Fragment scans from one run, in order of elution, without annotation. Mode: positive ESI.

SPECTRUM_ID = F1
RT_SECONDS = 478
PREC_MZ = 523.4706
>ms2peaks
184.888(11%)
253.939(4%)
254.904(3%)
270.274(11%)
381.297(9%)
401.351(6%)
523.475(100%)

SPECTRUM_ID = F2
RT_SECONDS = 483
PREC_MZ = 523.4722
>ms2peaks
101.070(21%)
195.114(13%)
265.097(11%)
357.005(21%)
407.096(15%)
460.990(18%)
475.305(15%)
503.249(12%)
523.474(100%)

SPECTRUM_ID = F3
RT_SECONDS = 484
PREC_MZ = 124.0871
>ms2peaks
123.090(8%)
123.964(11%)
124.034(5%)
124.088(100%)

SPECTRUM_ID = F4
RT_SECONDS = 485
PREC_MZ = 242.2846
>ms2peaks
242.216(12%)
242.245(6%)
242.285(100%)

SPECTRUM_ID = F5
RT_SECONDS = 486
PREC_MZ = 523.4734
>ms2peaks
81.026(20%)
96.087(26%)
109.103(27%)
140.960(25%)
141.094(23%)
164.917(34%)
277.162(22%)
340.787(14%)
444.711(14%)
456.838(19%)
461.264(21%)
479.275(17%)
521.396(8%)
523.466(100%)

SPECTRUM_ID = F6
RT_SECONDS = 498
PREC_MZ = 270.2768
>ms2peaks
88.197(2%)
270.279(100%)

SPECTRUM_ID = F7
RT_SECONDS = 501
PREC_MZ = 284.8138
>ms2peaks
80.941(93%)
153.121(85%)
200.858(83%)
243.124(100%)
243.142(73%)
248.242(25%)
266.267(85%)
283.144(98%)

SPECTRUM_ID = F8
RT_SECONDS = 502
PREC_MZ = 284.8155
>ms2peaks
89.059(72%)
194.867(63%)
215.882(57%)
227.097(47%)
243.876(52%)
260.150(19%)
261.903(100%)
266.258(36%)

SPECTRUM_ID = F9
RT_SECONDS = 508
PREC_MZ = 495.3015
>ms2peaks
101.064(9%)
204.060(5%)
279.268(15%)
284.805(13%)
389.047(9%)
393.276(8%)
400.743(6%)
431.789(7%)
434.184(9%)
449.364(6%)
449.402(8%)
493.274(6%)
493.309(8%)
495.294(100%)

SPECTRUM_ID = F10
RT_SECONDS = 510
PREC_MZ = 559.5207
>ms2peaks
184.882(19%)
225.110(19%)
258.080(6%)
268.856(16%)
284.816(17%)
354.785(4%)
370.823(15%)
433.190(15%)
440.895(6%)
471.277(13%)
557.433(9%)
557.493(16%)
559.524(100%)

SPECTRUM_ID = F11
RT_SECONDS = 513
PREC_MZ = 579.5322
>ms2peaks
97.104(22%)
109.104(18%)
139.152(21%)
150.058(22%)
253.062(13%)
255.122(16%)
281.840(10%)
360.325(13%)
381.687(9%)
416.791(14%)
540.006(17%)
577.414(9%)
577.484(10%)
579.525(100%)

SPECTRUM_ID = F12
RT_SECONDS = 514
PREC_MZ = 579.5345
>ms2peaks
95.080(26%)
109.102(13%)
111.114(20%)
124.119(21%)
232.020(23%)
255.121(12%)
319.215(20%)
362.755(30%)
381.305(16%)
412.811(13%)
428.273(14%)
466.729(5%)
486.798(12%)
503.237(15%)
527.497(18%)
528.476(18%)
540.469(17%)
579.533(100%)

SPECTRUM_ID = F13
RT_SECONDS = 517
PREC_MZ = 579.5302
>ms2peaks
151.146(9%)
258.892(17%)
342.745(11%)
382.293(6%)
409.151(10%)
451.092(4%)
541.981(12%)
576.448(7%)
577.380(10%)
579.529(100%)

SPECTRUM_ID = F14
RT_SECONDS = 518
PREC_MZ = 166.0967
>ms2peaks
87.920(2%)
125.087(9%)
141.893(4%)
148.093(15%)
166.101(100%)

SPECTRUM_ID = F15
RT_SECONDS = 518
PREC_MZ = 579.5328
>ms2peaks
269.148(14%)
317.909(21%)
326.918(19%)
380.785(16%)
451.724(12%)
576.400(7%)
579.534(100%)

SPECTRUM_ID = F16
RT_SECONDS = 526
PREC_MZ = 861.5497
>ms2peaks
169.090(18%)
175.132(20%)
232.107(20%)
366.210(17%)
415.180(96%)
416.169(26%)
434.208(18%)
471.246(72%)
527.298(100%)
528.303(44%)
563.227(25%)
564.249(16%)
581.234(20%)
637.321(22%)
640.427(23%)
675.338(17%)
693.373(40%)
694.370(52%)
731.411(28%)
749.423(41%)
750.427(33%)
752.444(23%)

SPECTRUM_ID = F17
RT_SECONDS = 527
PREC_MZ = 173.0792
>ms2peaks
172.057(10%)
172.135(11%)
173.075(100%)
173.122(14%)

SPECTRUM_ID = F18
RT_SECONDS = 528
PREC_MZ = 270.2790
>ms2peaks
174.979(12%)
175.103(5%)
227.121(9%)
270.282(100%)

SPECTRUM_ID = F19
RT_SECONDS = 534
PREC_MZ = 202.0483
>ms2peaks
105.538(6%)
188.400(12%)
202.046(100%)

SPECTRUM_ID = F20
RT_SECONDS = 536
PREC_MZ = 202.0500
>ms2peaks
132.963(11%)
202.050(100%)

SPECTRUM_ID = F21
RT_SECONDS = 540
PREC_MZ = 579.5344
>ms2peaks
101.069(9%)
109.092(12%)
157.114(9%)
177.014(10%)
209.089(12%)
233.113(9%)
247.938(8%)
251.190(7%)
297.129(12%)
339.281(6%)
368.183(13%)
381.285(7%)
457.283(4%)
459.323(5%)
537.300(12%)
558.016(10%)
577.341(7%)
577.393(8%)
579.537(100%)

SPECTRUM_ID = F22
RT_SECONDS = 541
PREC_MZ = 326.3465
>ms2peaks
112.114(14%)
148.843(9%)
253.121(16%)
262.905(12%)
267.151(8%)
308.334(13%)
326.342(100%)

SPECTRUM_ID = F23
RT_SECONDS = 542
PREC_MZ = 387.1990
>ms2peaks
327.169(4%)
340.341(9%)
341.191(14%)
342.202(8%)
385.129(12%)
385.176(10%)
385.247(18%)
385.294(8%)
387.198(100%)

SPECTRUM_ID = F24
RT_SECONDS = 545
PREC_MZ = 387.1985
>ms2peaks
161.130(17%)
255.111(17%)
327.076(15%)
341.192(13%)
371.005(4%)
385.246(30%)
385.376(9%)
387.203(100%)

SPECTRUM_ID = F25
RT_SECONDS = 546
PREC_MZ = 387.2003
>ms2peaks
129.050(29%)
197.246(8%)
233.049(11%)
385.252(24%)
387.199(100%)

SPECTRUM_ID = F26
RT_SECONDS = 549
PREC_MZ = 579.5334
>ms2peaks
95.065(17%)
109.106(16%)
177.161(13%)
282.284(12%)
299.320(19%)
352.137(8%)
402.899(6%)
413.136(13%)
459.358(12%)
518.004(14%)
577.541(4%)
579.530(100%)

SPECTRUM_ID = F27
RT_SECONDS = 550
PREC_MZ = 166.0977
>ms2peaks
124.089(14%)
166.097(100%)

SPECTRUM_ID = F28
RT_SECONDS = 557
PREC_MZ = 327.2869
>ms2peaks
92.977(24%)
97.091(92%)
210.093(59%)
283.149(80%)
325.209(100%)

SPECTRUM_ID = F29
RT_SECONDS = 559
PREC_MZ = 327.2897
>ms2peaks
179.141(9%)
261.191(5%)
261.890(7%)
263.884(10%)
271.255(8%)
272.262(7%)
327.287(100%)

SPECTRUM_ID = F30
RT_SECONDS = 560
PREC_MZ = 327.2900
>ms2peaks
97.106(15%)
153.124(9%)
261.898(10%)
263.882(9%)
309.166(12%)
327.292(100%)

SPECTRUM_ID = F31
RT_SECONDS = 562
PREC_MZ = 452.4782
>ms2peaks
170.152(100%)
199.055(74%)
275.055(93%)
281.728(33%)
284.816(84%)
285.134(69%)
296.687(64%)
333.037(62%)
363.132(60%)
385.170(47%)
390.778(71%)
393.205(48%)
412.795(19%)
449.343(50%)
450.275(64%)
450.449(71%)

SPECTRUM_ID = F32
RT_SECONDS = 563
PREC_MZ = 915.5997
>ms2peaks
131.034(6%)
185.035(6%)
286.234(5%)
348.101(7%)
365.091(5%)
405.154(4%)
552.500(7%)
645.343(23%)
646.347(6%)
648.333(8%)
659.349(9%)
659.421(11%)
673.375(11%)
674.358(7%)
686.415(4%)
687.394(5%)
730.181(10%)
745.450(5%)
748.495(6%)
824.352(4%)
912.240(5%)
915.604(100%)

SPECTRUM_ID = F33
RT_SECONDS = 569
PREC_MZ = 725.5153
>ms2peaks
112.120(11%)
261.172(9%)
300.259(14%)
313.159(8%)
334.178(9%)
383.137(8%)
439.191(12%)
483.292(16%)
495.259(10%)
496.265(9%)
533.329(13%)
551.503(22%)
555.281(9%)
557.486(10%)
607.375(10%)
661.446(12%)
663.446(17%)
664.456(15%)
665.440(11%)
685.424(9%)
685.463(15%)
725.522(100%)

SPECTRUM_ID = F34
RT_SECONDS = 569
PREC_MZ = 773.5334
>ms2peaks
101.097(11%)
175.129(11%)
194.967(6%)
195.003(100%)
197.011(11%)
203.133(5%)
207.211(7%)
233.165(4%)
241.099(5%)
247.106(10%)
292.337(4%)
297.085(6%)
307.171(5%)
371.105(4%)
445.128(9%)
457.092(5%)
579.531(11%)
580.536(11%)
581.544(10%)
582.537(7%)
598.452(4%)
773.539(60%)

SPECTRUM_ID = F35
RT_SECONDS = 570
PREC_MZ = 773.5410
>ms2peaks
87.044(6%)
145.084(7%)
195.005(100%)
198.103(9%)
216.169(6%)
233.169(5%)
243.051(5%)
401.196(5%)
421.195(5%)
445.118(5%)
457.266(8%)
463.212(6%)
519.132(5%)
537.486(5%)
573.513(7%)
579.528(10%)
580.487(5%)
580.556(5%)
601.515(8%)
609.022(5%)
643.413(5%)
772.020(6%)

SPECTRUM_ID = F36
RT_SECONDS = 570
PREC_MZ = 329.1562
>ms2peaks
186.057(6%)
207.130(12%)
237.001(8%)
255.122(3%)
270.286(23%)
271.153(11%)
281.900(9%)
282.895(10%)
284.170(9%)
329.158(100%)

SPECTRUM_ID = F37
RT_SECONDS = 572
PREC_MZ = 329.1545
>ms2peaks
160.061(12%)
165.067(16%)
187.063(12%)
240.996(4%)
253.003(15%)
255.098(16%)
263.881(15%)
270.252(15%)
270.276(29%)
281.906(19%)
290.908(11%)
302.828(10%)
327.166(7%)
329.157(100%)

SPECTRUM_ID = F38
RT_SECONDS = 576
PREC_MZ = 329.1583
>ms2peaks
186.897(4%)
201.004(9%)
225.107(10%)
255.119(14%)
256.096(11%)
265.885(9%)
266.186(11%)
270.279(19%)
271.287(12%)
302.130(12%)
310.106(14%)
327.304(9%)
327.383(8%)
329.155(100%)

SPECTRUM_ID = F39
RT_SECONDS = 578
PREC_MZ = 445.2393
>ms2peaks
237.111(14%)
334.097(7%)
353.181(17%)
353.955(7%)
380.835(14%)
385.157(17%)
399.181(4%)
399.223(9%)
400.221(10%)
420.231(13%)
443.293(16%)
443.335(58%)
445.233(100%)

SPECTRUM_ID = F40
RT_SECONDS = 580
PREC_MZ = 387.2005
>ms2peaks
170.211(6%)
237.109(15%)
255.121(9%)
340.351(12%)
341.196(21%)
385.191(11%)
385.268(10%)
387.201(100%)

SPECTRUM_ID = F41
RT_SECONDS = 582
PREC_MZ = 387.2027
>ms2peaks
191.061(23%)
237.883(18%)
301.024(7%)
339.200(27%)
341.192(35%)
384.238(16%)
385.123(16%)
385.192(6%)
385.264(67%)
387.204(100%)

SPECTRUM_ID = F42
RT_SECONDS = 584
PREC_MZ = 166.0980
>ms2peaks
125.091(9%)
166.098(100%)

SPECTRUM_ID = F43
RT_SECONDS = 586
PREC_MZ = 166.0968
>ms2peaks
80.948(9%)
124.084(7%)
125.068(12%)
125.087(12%)
166.100(100%)

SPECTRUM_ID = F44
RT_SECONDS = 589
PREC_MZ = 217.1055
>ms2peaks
131.006(100%)

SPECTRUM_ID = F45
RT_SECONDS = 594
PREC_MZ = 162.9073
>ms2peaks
95.031(100%)

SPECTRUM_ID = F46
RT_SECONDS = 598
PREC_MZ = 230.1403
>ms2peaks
96.940(3%)
150.956(3%)
154.974(4%)
174.903(3%)
188.969(3%)
191.919(4%)
213.924(3%)
226.890(3%)
230.140(100%)

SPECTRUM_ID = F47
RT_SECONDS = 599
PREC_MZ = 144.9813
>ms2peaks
84.960(21%)
103.952(30%)
113.937(14%)
115.971(16%)
116.941(12%)
116.972(15%)
117.972(16%)
118.969(23%)
121.965(45%)
127.945(15%)
132.965(62%)
134.013(13%)
134.082(3%)
135.971(9%)
144.981(100%)

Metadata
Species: Staphylococcus aureus
MS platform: maXis
Study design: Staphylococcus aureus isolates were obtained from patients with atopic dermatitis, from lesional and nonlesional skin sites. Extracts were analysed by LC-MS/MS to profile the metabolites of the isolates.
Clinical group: atopic dermatitis
Extract: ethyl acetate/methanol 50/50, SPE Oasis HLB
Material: bacterial isolate extract
Study: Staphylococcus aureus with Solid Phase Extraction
